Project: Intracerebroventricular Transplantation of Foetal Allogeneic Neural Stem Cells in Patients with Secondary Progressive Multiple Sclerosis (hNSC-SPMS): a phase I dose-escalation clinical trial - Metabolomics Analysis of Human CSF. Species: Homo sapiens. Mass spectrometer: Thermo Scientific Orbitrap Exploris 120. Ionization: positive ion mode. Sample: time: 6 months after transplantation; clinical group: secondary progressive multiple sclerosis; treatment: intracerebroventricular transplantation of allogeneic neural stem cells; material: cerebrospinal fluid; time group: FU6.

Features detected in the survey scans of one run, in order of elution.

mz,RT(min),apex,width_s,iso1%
493.2024,0.66,1.5e5,2,-
122.0578,0.66,1.1e5,3,-
287.0702,0.66,3.3e5,1,-
178.0587,0.66,1.9e5,4,-
337.0750,0.66,1.5e5,3,-
120.9873,0.66,1.2e5,2,-
150.9323,0.66,4.5e5,1,-
441.1885,0.66,4.3e5,3,-
487.1091,0.66,2.3e5,4,-
166.0475,0.66,2.3e5,3,-
152.0682,0.66,1.4e5,2,-
224.8649,0.67,7.2e5,1,-
328.8023,0.67,4.9e5,1,-
338.7851,0.67,4.2e5,1,-
635.1474,0.67,2.6e5,4,-
150.0137,0.67,1.3e5,2,-
98.9190,0.67,6.5e5,1,-
456.6995,0.67,5.7e5,1,-
274.7918,0.67,4.9e5,1,-
225.0345,0.67,4.7e5,1,-
316.9863,0.67,4.3e5,1,-
142.9005,0.67,4.2e5,1,-
214.8360,0.67,2.7e5,1,-
259.0277,0.67,2.1e5,2,-
424.8718,0.68,7.0e5,1,-
152.0318,0.68,7.0e5,1,-
544.6169,0.68,6.8e5,1,-
330.7533,0.68,6.7e5,1,-
270.7976,0.68,6.4e5,1,-
482.8305,0.68,6.4e5,1,-
504.6293,0.68,6.3e5,1,-
564.5852,0.68,6.1e5,1,-
506.6262,0.68,6.1e5,1,-
308.9546,0.68,5.9e5,1,-
422.8748,0.68,5.6e5,1,-
156.0767,0.68,5.6e5,1,-
386.7149,0.68,5.5e5,1,-
540.7892,0.68,5.3e5,1,-
786.6333,0.68,5.2e5,1,-
250.9959,0.68,5.2e5,1,-
450.6648,0.68,5.1e5,1,-
378.7291,0.68,5.0e5,1,-
800.4136,0.68,4.5e5,1,-
444.6734,0.68,4.3e5,1,-
328.7563,0.68,4.3e5,1,-
562.5879,0.68,4.2e5,1,-
508.6234,0.68,4.2e5,1,-
484.8276,0.68,4.1e5,1,-
902.5505,0.68,4.0e5,1,-
542.7862,0.68,3.8e5,1,-
185.0322,0.68,3.7e5,1,-
212.8389,0.68,3.3e5,1,-
426.8689,0.68,3.3e5,1,-
658.7056,0.68,3.1e5,1,-
600.7448,0.68,2.9e5,1,-
538.7919,0.68,2.4e5,1,-
368.9102,0.68,2.4e5,1,-
602.7418,0.68,2.1e5,1,-
504.8716,0.68,2.0e5,1,-
596.7505,0.68,1.9e5,1,-
170.9698,0.68,1.9e5,2,-
164.0294,0.68,6.8e5,1,-
90.0550,0.68,6.7e5,1,-
498.8368,0.68,6.3e5,1,-
672.7133,0.68,6.3e5,1,-
554.7985,0.68,6.2e5,1,-
844.5915,0.68,6.0e5,1,-
614.7542,0.68,4.1e5,1,-
550.8046,0.68,3.6e5,1,-
556.7952,0.68,3.1e5,1,-
176.1028,0.68,2.4e5,1,-
328.9986,0.68,2.3e5,1,-
508.8197,0.68,1.8e5,1,-
616.7510,0.68,1.2e5,1,-
544.9796,0.68,7.9e4,1,-
261.0112,0.69,6.7e5,1,-
499.0333,0.69,6.1e5,1,-
115.0633,0.69,4.7e5,1,-
616.9476,0.69,3.5e5,1,-
436.8840,0.69,3.3e5,1,-
102.0552,0.69,2.7e5,68,-
117.0548,0.69,2.7e5,1,-
263.0082,0.69,2.5e5,1,-
103.0391,0.69,2.5e5,1,-
87.0805,0.69,2.0e5,1,-
618.9449,0.69,1.6e5,1,-
604.9356,0.69,1.2e5,1,-
263.0268,0.69,1.2e5,1,-
225.0604,0.69,9.1e4,2,-
84.0445,0.69,6.7e5,2,-
231.1451,0.69,5.3e5,1,-
228.1224,0.69,5.3e5,1,-
127.0391,0.69,4.7e5,2,-
501.0302,0.69,3.5e5,1,-
276.1189,0.69,3.0e5,1,-
211.0188,0.69,2.6e5,1,-
129.0660,0.69,2.1e5,1,-
429.0622,0.69,1.9e5,1,-
87.0441,0.69,1.8e5,1,-
99.0442,0.69,1.8e5,2,-
167.0557,0.69,1.5e5,2,-
163.0602,0.69,1.1e5,5,-
391.0909,0.69,9.6e4,1,-
310.1132,0.70,7.2e5,1,-
249.1556,0.70,5.0e5,1,-
354.0771,0.70,4.9e5,1,-
233.0631,0.70,3.0e5,1,-
292.1026,0.70,2.9e5,2,-
170.0326,0.70,2.1e5,1,-
335.0948,0.70,2.0e5,1,-
133.0738,0.70,1.9e5,1,-
412.0358,0.70,1.8e5,2,-
277.0894,0.70,1.2e5,1,-
116.0707,0.70,5.9e5,1,-
187.0577,0.70,5.9e5,2,-
235.0788,0.70,1.8e5,1,-
129.0547,0.70,1.7e5,3,-
246.1084,0.70,9.3e4,1,-
110.0602,0.70,9.3e4,2,-
102.0915,0.70,5.4e4,3,-
177.0393,0.71,7.4e5,1,-
256.0927,0.71,7.3e5,1,-
233.1131,0.71,7.2e5,1,-
304.5752,0.71,7.0e5,1,-
257.0743,0.71,6.4e5,1,-
314.0846,0.71,6.3e5,1,-
472.9890,0.71,6.0e5,1,-
303.0738,0.71,6.0e5,1,-
302.0730,0.71,5.7e5,1,-
606.1411,0.71,3.7e5,1,-
247.0924,0.71,3.7e5,1,-
224.1280,0.71,2.7e5,1,-
144.1019,0.71,2.6e5,1,-
289.0467,0.71,2.6e5,1,-
129.0183,0.71,2.5e5,1,-
603.1394,0.71,2.4e5,1,-
176.1280,0.71,1.9e5,2,-
269.0742,0.71,1.5e5,1,-
405.0492,0.71,1.3e5,1,-
157.0131,0.71,1.2e5,4,-
190.0710,0.71,1.2e5,1,-
156.1019,0.71,5.1e4,3,-
137.0458,0.71,7.3e5,1,-
193.0971,0.71,7.0e5,1,-
302.5727,0.71,6.3e5,1,-
144.9822,0.71,5.7e5,1,-
245.0767,0.71,5.7e5,1,-
148.0604,0.71,5.7e5,1,-
228.0866,0.71,5.5e5,1,-
252.9720,0.71,5.4e5,1,-
221.0032,0.71,5.3e5,1,-
72.0807,0.71,5.1e5,1,-
247.0424,0.71,4.9e5,1,-
316.9387,0.71,4.8e5,1,-
119.0897,0.71,4.5e5,1,-
206.0480,0.71,4.5e5,1,-
261.1444,0.71,4.1e5,1,-
163.1229,0.71,4.1e5,1,-
291.0698,0.71,4.0e5,1,-
158.1175,0.71,4.0e5,1,-
153.0407,0.71,3.7e5,1,-
367.1498,0.71,3.7e5,1,-
290.1597,0.71,3.6e5,1,-
284.0740,0.71,3.6e5,1,-
261.0580,0.71,3.4e5,1,-
608.1437,0.71,3.3e5,1,-
177.1022,0.71,3.3e5,1,-
604.1390,0.71,3.1e5,1,-
295.0594,0.71,3.1e5,1,-
605.1409,0.71,3.0e5,1,-
157.0971,0.71,2.8e5,1,-
152.0472,0.71,2.6e5,2,-
146.9803,0.71,2.5e5,1,-
94.0652,0.71,2.4e5,1,-
212.9994,0.71,2.3e5,1,-
194.1175,0.71,2.2e5,1,-
189.0733,0.71,2.0e5,1,-
148.0968,0.71,2.0e5,1,-
191.9621,0.71,2.0e5,4,-
153.0658,0.71,2.0e5,1,-
186.1124,0.71,1.7e5,1,-
102.1279,0.71,1.6e5,1,-
148.0426,0.71,1.6e5,1,-
209.0556,0.71,1.6e5,1,-
115.0503,0.71,1.6e5,1,-
172.1331,0.71,1.6e5,1,-
273.0482,0.71,1.4e5,1,-
318.9357,0.71,1.4e5,1,-
97.0763,0.71,1.4e5,1,-
349.0616,0.71,1.3e5,1,-
274.9539,0.71,1.2e5,1,-
108.0810,0.71,1.1e5,1,-
186.0761,0.71,1.1e5,2,-
174.1124,0.71,1.0e5,1,-
113.0348,0.71,9.8e4,1,-
143.0815,0.71,8.0e4,3,-
152.0706,0.71,7.7e4,1,-
235.2056,0.71,7.6e4,67,-
173.1283,0.71,7.4e4,1,-
270.9666,0.71,6.1e4,3,-
